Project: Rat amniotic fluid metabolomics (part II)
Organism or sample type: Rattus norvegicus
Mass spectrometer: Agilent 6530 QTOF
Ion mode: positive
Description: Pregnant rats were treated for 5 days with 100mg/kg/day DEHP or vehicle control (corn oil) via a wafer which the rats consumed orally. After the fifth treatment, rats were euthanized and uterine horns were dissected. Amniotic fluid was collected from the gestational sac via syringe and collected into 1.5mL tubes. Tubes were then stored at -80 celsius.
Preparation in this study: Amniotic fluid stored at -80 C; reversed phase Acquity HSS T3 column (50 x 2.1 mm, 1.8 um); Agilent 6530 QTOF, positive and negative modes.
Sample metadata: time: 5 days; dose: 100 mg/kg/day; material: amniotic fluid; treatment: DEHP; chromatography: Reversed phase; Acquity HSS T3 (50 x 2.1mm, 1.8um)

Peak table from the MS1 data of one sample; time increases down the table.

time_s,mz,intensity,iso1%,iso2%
1717,649.451,3.6e3,-,-
1717,551.357,2.9e3,-,-
1717,639.403,2.8e3,-,-
1717,473.349,2.7e3,-,-
1717,429.320,2.1e3,-,-
1717,143.029,3.8e3,-,-
1717,290.932,2.0e3,-,-
1718,178.950,2.2e3,-,-
1720,144.065,2.5e3,-,-
1721,879.741,7.5e3,-,-
1721,117.959,2.5e3,-,-
1722,147.953,3.1e3,-,-
1722,629.547,2.0e3,34,-
1723,880.744,4.6e3,-,-
1723,185.112,4.5e3,-,-
1725,825.692,2.0e3,-,-
1725,168.014,2.1e3,-,-
1726,270.933,1.9e3,-,-
1727,295.193,3.0e3,-,-
1727,854.727,2.1e3,-,-
1729,117.956,3.1e3,-,-
1730,323.228,2.2e3,-,-
1730,146.957,2.2e3,-,-
1731,817.612,4.8e3,-,-
1731,127.956,8.0e3,-,-
1731,309.207,3.0e3,-,-
1732,185.110,4.0e3,-,-
1732,672.588,2.6e3,-,-
1732,167.064,5.8e3,-,-
1733,272.946,3.1e3,-,-
1733,818.615,3.0e3,-,-
1733,735.558,1.9e3,-,-
1734,127.967,7.0e3,-,-
1734,147.957,2.7e3,-,-
1735,169.081,2.1e3,-,-
1736,214.985,2.0e3,-,-
1736,721.581,4.7e3,31,-
1737,923.712,5.8e3,-,-
1737,133.969,2.1e3,-,-
1738,693.558,3.3e3,-,-
